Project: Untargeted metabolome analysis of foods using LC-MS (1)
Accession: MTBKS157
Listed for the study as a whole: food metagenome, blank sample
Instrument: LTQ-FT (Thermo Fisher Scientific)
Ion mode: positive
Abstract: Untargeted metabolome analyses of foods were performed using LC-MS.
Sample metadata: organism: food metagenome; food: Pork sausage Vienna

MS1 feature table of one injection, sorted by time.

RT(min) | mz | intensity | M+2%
80.32 | 562.071 | 1.7e4 | -
80.32 | 847.049 | 1.6e4 | -
80.32 | 563.833 | 1.3e4 | -
80.32 | 878.567 | 1.1e4 | -
80.38 | 615.351 | 3.0e4 | -
80.38 | 967.413 | 2.2e4 | -
80.38 | 519.209 | 2.0e4 | -
80.38 | 521.267 | 1.7e4 | -
80.38 | 481.131 | 1.5e4 | -
80.38 | 345.280 | 1.4e4 | -
80.44 | 480.213 | 1.6e4 | -
80.44 | 481.775 | 1.0e4 | -
80.51 | 587.273 | 1.3e4 | -
80.57 | 557.264 | 5.6e4 | -
80.69 | 375.289 | 4.1e4 | -
80.69 | 357.278 | 2.8e4 | -
80.69 | 394.202 | 1.5e4 | -
80.69 | 346.259 | 1.4e4 | -
80.69 | 472.317 | 1.3e4 | -
80.76 | 496.399 | 5.7e4 | -
80.76 | 591.349 | 3.2e4 | -
80.76 | 242.154 | 2.5e4 | -
80.76 | 279.137 | 1.5e4 | -
80.76 | 364.269 | 1.1e4 | -
80.83 | 650.438 | 1.8e4 | -
80.83 | 1122.362 | 1.4e4 | -
80.83 | 500.272 | 1.4e4 | -
80.83 | 287.122 | 8.5e3 | -
80.83 | 478.163 | 6.3e3 | -
80.89 | 729.312 | 2.1e4 | -
80.89 | 673.220 | 1.6e4 | -
80.89 | 371.185 | 1.5e4 | -
80.89 | 243.195 | 1.5e4 | -
80.89 | 670.320 | 1.0e4 | -
80.95 | 271.226 | 5.3e4 | -
80.95 | 667.274 | 1.6e4 | -
80.95 | 847.067 | 1.2e4 | -
80.95 | 436.281 | 9.3e3 | -
81.02 | 530.250 | 2.7e4 | -
81.02 | 253.216 | 1.3e4 | -
81.08 | 411.201 | 5.5e4 | -
81.08 | 434.216 | 2.0e4 | -
81.08 | 833.504 | 1.1e4 | -
81.15 | 645.288 | 1.7e4 | -
81.15 | 426.286 | 1.1e4 | -
81.22 | 601.326 | 2.9e4 | -
81.29 | 625.323 | 2.0e4 | -
81.29 | 347.233 | 1.7e4 | -
81.29 | 324.157 | 1.6e4 | -
81.29 | 610.563 | 1.2e4 | -
81.29 | 483.070 | 1.1e4 | -
81.35 | 520.338 | 3.3e4 | -
81.35 | 333.216 | 3.1e4 | -
81.35 | 358.367 | 2.5e4 | -
81.35 | 518.837 | 1.4e4 | -
81.35 | 1122.341 | 9.5e3 | -
81.42 | 964.825 | 1.9e4 | -
81.42 | 1120.615 | 1.5e4 | -
81.42 | 299.258 | 1.1e4 | -
81.48 | 494.324 | 4.3e4 | -
81.48 | 440.372 | 3.3e4 | -
81.48 | 317.268 | 2.7e4 | -
81.48 | 311.221 | 1.8e4 | -
81.56 | 396.216 | 9.3e3 | -
81.62 | 557.263 | 2.1e4 | -
81.62 | 375.288 | 1.4e4 | -
81.62 | 208.169 | 1.2e4 | -
81.62 | 670.321 | 9.4e3 | -
81.75 | 964.813 | 1.6e4 | -
81.82 | 414.357 | 4.7e4 | -
81.82 | 271.226 | 2.2e4 | -
81.82 | 843.091 | 1.5e4 | -
81.87 | 509.378 | 2.4e4 | -
81.93 | 400.205 | 1.1e4 | -
81.93 | 790.552 | 7.2e3 | -
81.93 | 440.265 | 6.8e3 | -
81.93 | 588.274 | 5.6e3 | -
81.99 | 344.221 | 5.1e4 | -
81.99 | 374.362 | 2.4e4 | -
81.99 | 284.128 | 1.2e4 | -
81.99 | 343.153 | 7.9e3 | -
82.05 | 304.190 | 6.7e4 | -
82.05 | 408.326 | 2.3e4 | -
82.05 | 457.280 | 1.3e4 | -
82.11 | 324.206 | 2.4e4 | -
82.11 | 599.249 | 1.9e4 | -
82.11 | 483.720 | 7.5e3 | -
82.17 | 508.375 | 7.6e4 | -
82.17 | 847.068 | 8.7e3 | -
82.23 | 470.227 | 2.9e4 | -
82.23 | 535.837 | 2.1e4 | -
82.23 | 245.211 | 2.0e4 | -
82.23 | 227.200 | 1.1e4 | -
82.23 | 198.185 | 1.0e4 | -
82.23 | 379.152 | 8.9e3 | -
82.23 | 357.169 | 8.6e3 | -
82.29 | 833.506 | 1.2e4 | -
82.29 | 374.196 | 1.1e4 | -
82.29 | 562.070 | 9.4e3 | -
82.29 | 392.283 | 8.1e3 | -
82.35 | 559.279 | 1.9e4 | -
82.35 | 287.221 | 1.5e4 | -
82.35 | 796.544 | 6.8e3 | -
82.35 | 325.211 | 5.1e3 | -
82.35 | 399.253 | 3.9e3 | -
82.43 | 357.245 | 6.1e3 | -
82.49 | 436.281 | 2.3e4 | -
82.49 | 368.352 | 2.2e4 | -
82.49 | 285.224 | 6.0e3 | -
82.56 | 326.378 | 2.7e4 | -
82.56 | 729.310 | 1.9e4 | -
82.56 | 295.226 | 9.4e3 | -
82.56 | 610.565 | 8.3e3 | -
82.62 | 670.320 | 1.5e4 | -
82.62 | 323.240 | 8.8e3 | -
82.68 | 271.226 | 4.1e4 | -
82.68 | 253.216 | 1.4e4 | -
82.68 | 667.274 | 9.9e3 | -
82.68 | 546.214 | 8.2e3 | -
82.68 | 271.187 | 5.6e3 | -
82.73 | 557.263 | 3.2e4 | -
82.73 | 300.158 | 1.5e4 | -
82.73 | 798.560 | 9.5e3 | -
82.73 | 1122.367 | 8.4e3 | -
82.73 | 328.273 | 6.0e3 | -
82.80 | 573.295 | 2.6e4 | -
82.89 | 257.211 | 5.4e3 | -
82.96 | 297.242 | 1.8e4 | -
82.96 | 332.279 | 7.2e3 | -
83.01 | 466.388 | 5.2e4 | -
83.01 | 600.351 | 3.6e4 | -
83.01 | 408.277 | 1.4e4 | -
83.01 | 269.211 | 1.3e4 | -
83.01 | 195.101 | 1.3e4 | -
83.01 | 538.516 | 9.8e3 | -
83.01 | 329.232 | 5.4e3 | -
83.06 | 406.222 | 6.3e4 | -
83.06 | 502.256 | 5.9e4 | -
83.06 | 411.177 | 4.2e4 | -
83.06 | 357.169 | 3.7e4 | -
83.06 | 420.238 | 2.9e4 | -
83.06 | 327.271 | 2.8e4 | -
83.06 | 794.406 | 2.2e4 | -
83.06 | 373.239 | 1.4e4 | -
83.06 | 833.520 | 1.2e4 | -
83.06 | 277.215 | 1.1e4 | -
83.06 | 434.255 | 8.6e3 | -
83.11 | 376.287 | 2.9e4 | -
83.11 | 799.367 | 2.4e4 | -
83.11 | 434.341 | 1.9e4 | -
83.11 | 313.237 | 8.6e3 | -
83.11 | 524.367 | 4.7e3 | -
83.16 | 698.430 | 1.2e4 | -
83.16 | 381.243 | 1.0e4 | -
83.16 | 601.356 | 8.6e3 | -
83.16 | 442.288 | 6.9e3 | -
83.16 | 440.265 | 6.0e3 | -
83.23 | 341.250 | 6.6e4 | -
83.23 | 472.320 | 1.8e4 | -
83.23 | 394.297 | 1.8e4 | -
83.23 | 360.260 | 5.4e3 | -
83.23 | 329.288 | 3.9e3 | -
83.29 | 299.258 | 3.8e4 | -
83.29 | 281.247 | 1.5e4 | -
83.29 | 377.291 | 7.9e3 | -
83.29 | 847.061 | 7.8e3 | -
83.29 | 701.563 | 6.3e3 | -
83.35 | 563.832 | 7.3e3 | -
83.35 | 392.285 | 6.3e3 | -
83.42 | 478.389 | 3.3e4 | -
83.42 | 473.276 | 2.5e4 | -
83.50 | 546.282 | 3.9e4 | -
83.50 | 426.357 | 2.6e4 | -
83.50 | 293.211 | 1.4e4 | -
83.50 | 483.074 | 9.4e3 | -
83.50 | 798.568 | 8.3e3 | -
83.56 | 597.295 | 7.9e4 | -
83.56 | 532.263 | 1.1e4 | -
83.56 | 283.263 | 1.1e4 | -
83.61 | 454.292 | 8.9e4 | -
83.61 | 424.282 | 5.0e4 | -
83.61 | 183.086 | 2.4e4 | -
83.68 | 521.340 | 1.2e4 | -
83.82 | 736.369 | 8.6e4 | -
83.82 | 1124.091 | 5.7e4 | -
83.82 | 312.214 | 2.1e4 | -
83.82 | 425.286 | 2.0e4 | -
83.88 | 657.367 | 6.7e4 | -
83.88 | 334.141 | 6.2e4 | -
83.88 | 528.310 | 4.3e4 | -
83.88 | 738.381 | 3.8e4 | -
83.94 | 722.326 | 8.7e4 | -
83.94 | 958.460 | 6.3e4 | -
83.94 | 481.131 | 6.2e4 | -
83.94 | 557.262 | 6.0e4 | -
84.01 | 336.156 | 8.2e4 | -
84.01 | 415.258 | 5.8e4 | -
84.01 | 658.383 | 5.3e4 | -
84.01 | 599.308 | 4.9e4 | -
84.01 | 839.160 | 3.9e4 | -
84.08 | 359.232 | 5.0e4 | -
84.08 | 225.112 | 4.6e4 | -
84.08 | 314.136 | 2.1e4 | -
84.15 | 730.354 | 9.0e4 | -
84.15 | 436.232 | 5.5e4 | -
84.21 | 568.344 | 3.9e4 | -
84.31 | 472.399 | 9.2e4 | -
84.35 | 1120.602 | 8.9e4 | -
84.35 | 967.410 | 8.6e4 | -
84.35 | 610.563 | 6.5e4 | -
84.41 | 519.210 | 9.0e4 | -
84.41 | 954.426 | 7.1e4 | -
84.41 | 624.192 | 6.7e4 | -
84.41 | 312.120 | 6.0e4 | -
84.41 | 847.063 | 6.0e4 | -
84.41 | 312.105 | 3.8e4 | -
84.41 | 623.533 | 3.7e4 | -
84.41 | 312.223 | 2.6e4 | -
84.47 | 967.418 | 8.9e4 | -
84.47 | 673.218 | 8.1e4 | -
84.47 | 613.682 | 5.9e4 | -
84.47 | 623.018 | 5.4e4 | -
84.47 | 623.088 | 4.1e4 | -
84.53 | 562.071 | 8.0e4 | -
84.53 | 623.161 | 6.8e4 | -
84.53 | 464.315 | 6.7e4 | -
84.53 | 623.122 | 4.9e4 | -
84.53 | 312.087 | 3.7e4 | -
84.53 | 624.436 | 3.3e4 | -
84.53 | 312.097 | 3.3e4 | -
84.53 | 624.494 | 2.9e4 | -
84.59 | 677.016 | 9.0e4 | -
84.59 | 313.139 | 4.4e4 | -
84.65 | 516.972 | 8.8e4 | -
84.65 | 518.833 | 5.4e4 | -
84.65 | 615.786 | 5.1e4 | -
84.81 | 597.294 | 8.3e4 | -
84.94 | 615.795 | 1.5e4 | -
85.00 | 359.260 | 2.0e4 | -
85.07 | 341.250 | 3.7e4 | -
85.07 | 504.407 | 2.1e4 | -
85.07 | 287.147 | 2.0e4 | -
85.14 | 357.169 | 8.2e4 | -
85.14 | 327.159 | 5.3e4 | -
85.14 | 269.211 | 3.6e4 | -
85.14 | 285.242 | 2.3e4 | -
85.14 | 508.375 | 1.8e4 | -
85.14 | 391.366 | 1.1e4 | -
85.21 | 998.645 | 4.5e4 | -
85.29 | 602.321 | 3.5e4 | -
85.29 | 373.241 | 1.2e4 | -
85.36 | 593.262 | 4.3e4 | -
85.36 | 440.372 | 2.8e4 | -
85.36 | 626.372 | 2.5e4 | -
85.36 | 343.266 | 1.3e4 | -
85.36 | 599.311 | 1.2e4 | -
85.43 | 570.281 | 2.6e4 | -
85.43 | 198.185 | 1.2e4 | -
85.50 | 295.226 | 2.8e4 | -
85.56 | 611.310 | 7.0e4 | -
85.56 | 283.263 | 1.1e4 | -
85.56 | 342.254 | 9.4e3 | -
85.62 | 271.227 | 2.5e4 | -
85.62 | 640.341 | 1.5e4 | -
85.69 | 568.339 | 5.6e4 | -
85.69 | 673.324 | 5.0e4 | -
85.69 | 348.156 | 1.5e4 | -
85.69 | 323.241 | 7.2e3 | -
85.77 | 670.322 | 7.3e4 | -
85.77 | 882.432 | 4.9e4 | -
85.77 | 833.522 | 1.4e4 | -
85.91 | 583.280 | 7.7e4 | -
85.91 | 973.620 | 6.1e4 | -
85.98 | 684.338 | 8.7e4 | -
86.05 | 639.338 | 5.1e4 | -
86.05 | 641.359 | 4.7e4 | -
86.05 | 462.296 | 3.7e4 | -
86.05 | 441.248 | 3.4e4 | -
86.05 | 843.092 | 3.3e4 | -
86.05 | 602.322 | 2.3e4 | -
86.05 | 640.350 | 1.9e4 | -
86.12 | 1090.613 | 5.2e4 | -
86.12 | 542.322 | 2.4e4 | -
86.12 | 345.282 | 1.2e4 | -
86.18 | 1124.111 | 3.3e4 | -
86.18 | 279.233 | 1.5e4 | -
86.25 | 601.324 | 4.5e4 | -
86.32 | 967.422 | 7.5e4 | -
86.32 | 442.388 | 7.1e4 | -
86.32 | 338.172 | 6.2e4 | -
86.32 | 296.258 | 5.9e4 | -
86.32 | 316.158 | 4.7e4 | -
86.32 | 520.254 | 2.5e4 | -
86.38 | 964.823 | 9.0e4 | -
86.38 | 627.341 | 8.9e4 | -
86.38 | 962.236 | 8.5e4 | -
86.38 | 562.952 | 8.1e4 | -
86.38 | 750.201 | 6.8e4 | -
86.38 | 747.084 | 6.4e4 | -
86.38 | 517.714 | 6.0e4 | -
86.38 | 677.020 | 5.7e4 | -
86.38 | 612.644 | 5.0e4 | -
86.38 | 610.564 | 4.8e4 | -
86.38 | 520.715 | 3.4e4 | -
86.38 | 518.834 | 3.0e4 | -
86.38 | 316.125 | 2.2e4 | -
86.44 | 561.191 | 5.5e4 | -
86.44 | 562.069 | 5.0e4 | -
86.44 | 675.752 | 4.8e4 | -
86.44 | 516.969 | 4.7e4 | -
86.44 | 417.274 | 4.6e4 | -
86.44 | 361.248 | 4.6e4 | -
86.44 | 518.460 | 4.0e4 | -
86.44 | 324.206 | 2.6e4 | -
86.50 | 519.209 | 5.5e4 | -
86.50 | 316.245 | 2.5e4 | -
86.57 | 492.275 | 4.3e4 | -
86.62 | 195.101 | 8.7e4 | -
86.62 | 670.321 | 5.6e4 | -
86.62 | 899.363 | 5.1e4 | -
86.69 | 515.274 | 5.9e4 | -
86.69 | 501.259 | 3.7e4 | -
86.69 | 476.264 | 3.5e4 | -
86.81 | 574.274 | 4.6e4 | -
86.81 | 478.240 | 2.1e4 | -
86.81 | 547.346 | 1.2e4 | -
86.88 | 504.309 | 5.0e4 | -
86.88 | 343.266 | 1.0e4 | -
86.96 | 535.837 | 4.3e4 | -
86.96 | 183.086 | 2.5e4 | -
87.03 | 559.278 | 6.2e4 | -
87.03 | 1073.666 | 3.1e4 | -
87.03 | 283.262 | 1.4e4 | -
87.10 | 468.403 | 4.4e4 | -
87.10 | 1050.675 | 4.0e4 | -
87.10 | 1087.672 | 3.2e4 | -
87.10 | 1065.610 | 2.3e4 | -
87.10 | 657.399 | 1.8e4 | -
87.24 | 443.362 | 2.5e4 | -
87.24 | 462.296 | 2.3e4 | -
87.24 | 199.169 | 1.4e4 | -
87.37 | 445.378 | 6.8e4 | -
87.37 | 616.337 | 4.4e4 | -
87.37 | 959.676 | 2.6e4 | -
87.43 | 593.260 | 3.7e4 | -
87.43 | 843.092 | 3.6e4 | -
87.43 | 748.639 | 2.8e4 | -
87.43 | 613.689 | 1.7e4 | -
87.43 | 559.449 | 1.5e4 | -
87.49 | 255.231 | 9.0e4 | -
87.49 | 273.242 | 6.4e4 | -
87.49 | 296.258 | 3.1e4 | -
87.49 | 422.232 | 2.4e4 | -
87.49 | 1127.624 | 2.0e4 | -
87.49 | 520.712 | 8.7e3 | -
87.64 | 373.239 | 9.8e3 | -
87.72 | 559.278 | 7.3e4 | -
87.72 | 672.337 | 3.2e4 | -
87.72 | 454.328 | 3.1e4 | -
87.79 | 316.227 | 2.1e4 | -
87.79 | 712.362 | 2.0e4 | -
87.79 | 303.232 | 1.4e4 | -
87.79 | 311.221 | 8.9e3 | -
87.87 | 442.388 | 5.6e4 | -
87.87 | 569.264 | 1.5e4 | -
87.94 | 557.263 | 8.2e4 | -
87.94 | 605.261 | 1.9e4 | -
87.94 | 443.266 | 1.1e4 | -
88.01 | 657.387 | 7.7e4 | -
88.01 | 441.249 | 6.3e4 | -
88.01 | 614.325 | 5.5e4 | 28
88.01 | 432.191 | 5.3e4 | -
88.01 | 639.344 | 2.7e4 | -
88.01 | 613.328 | 2.1e4 | -
88.01 | 287.147 | 1.8e4 | -
88.01 | 359.261 | 1.7e4 | -
88.01 | 342.253 | 9.3e3 | -
88.08 | 587.274 | 3.7e4 | -
88.16 | 1193.582 | 6.6e4 | -
88.16 | 925.485 | 5.3e4 | 33
88.16 | 898.460 | 4.8e4 | -
88.16 | 597.797 | 4.8e4 | -
88.16 | 273.242 | 3.3e4 | -
88.16 | 1180.579 | 2.2e4 | -
88.16 | 1062.583 | 2.1e4 | -
88.16 | 409.306 | 2.0e4 | -
88.16 | 593.265 | 2.0e4 | -
88.16 | 613.690 | 1.1e4 | -
88.16 | 253.086 | 9.0e3 | -
88.16 | 313.237 | 7.6e3 | -
88.23 | 602.322 | 5.7e4 | -
88.23 | 255.232 | 4.3e4 | -
88.23 | 343.190 | 2.8e4 | -
88.23 | 642.350 | 1.4e4 | -
88.23 | 518.087 | 1.0e4 | -
88.31 | 673.214 | 1.3e4 | -
88.31 | 345.281 | 1.3e4 | -
88.38 | 494.420 | 2.4e4 | -
88.38 | 1122.364 | 1.4e4 | -
88.38 | 519.583 | 9.5e3 | -
